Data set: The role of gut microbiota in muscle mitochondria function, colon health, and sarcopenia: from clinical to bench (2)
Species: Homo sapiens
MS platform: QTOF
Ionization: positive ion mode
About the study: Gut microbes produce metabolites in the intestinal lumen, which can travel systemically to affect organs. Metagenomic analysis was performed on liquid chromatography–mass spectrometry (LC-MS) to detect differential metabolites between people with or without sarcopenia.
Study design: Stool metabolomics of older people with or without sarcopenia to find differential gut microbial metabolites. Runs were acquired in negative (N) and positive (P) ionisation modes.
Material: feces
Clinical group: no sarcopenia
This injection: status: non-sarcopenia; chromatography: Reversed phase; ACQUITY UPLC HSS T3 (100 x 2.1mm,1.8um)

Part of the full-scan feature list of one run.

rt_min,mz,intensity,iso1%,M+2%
4.02,253.1,5.2e2,-,-
4.02,270.2,4.9e2,-,-
4.02,434.3,4.4e2,-,-
4.02,263.1,3.4e2,-,-
4.02,199.1,3.3e2,-,-
4.02,163.1,3.0e2,-,-
4.03,829.4,1.6e3,30,-
4.03,421.3,1.2e3,-,-
4.03,423.7,1.1e3,-,-
4.03,310.2,8.6e2,-,-
4.03,158.1,6.7e2,-,-
4.03,223.1,5.2e2,-,-
4.03,288.2,5.1e2,-,-
4.03,424.2,5.0e2,-,-
4.03,421.8,4.3e2,-,-
4.03,321.2,4.1e2,-,-
4.03,590.3,3.9e2,-,-
4.03,237.1,3.8e2,-,-
4.03,255.2,3.7e2,-,-
4.03,265.1,3.6e2,-,-
4.03,239.2,3.5e2,-,-
4.04,349.2,8.9e2,-,-
4.04,411.2,3.9e2,-,-
4.05,575.3,8.7e2,-,-
4.05,235.2,7.3e2,-,-
4.05,273.2,6.2e2,-,-
4.05,404.2,4.4e2,-,-
4.05,248.1,3.7e2,-,-
4.05,556.8,3.3e2,-,-
4.05,363.2,2.8e2,-,-
4.06,572.8,1.5e3,32,-
4.06,567.8,1.4e3,-,-
4.06,553.8,1.1e3,-,-
4.06,573.3,1.1e3,-,-
4.06,306.1,6.2e2,-,-
4.06,328.1,5.0e2,-,-
4.06,225.1,3.9e2,-,-
4.06,327.2,3.4e2,-,-
4.07,401.3,8.0e2,-,-
4.07,482.3,7.7e2,-,-
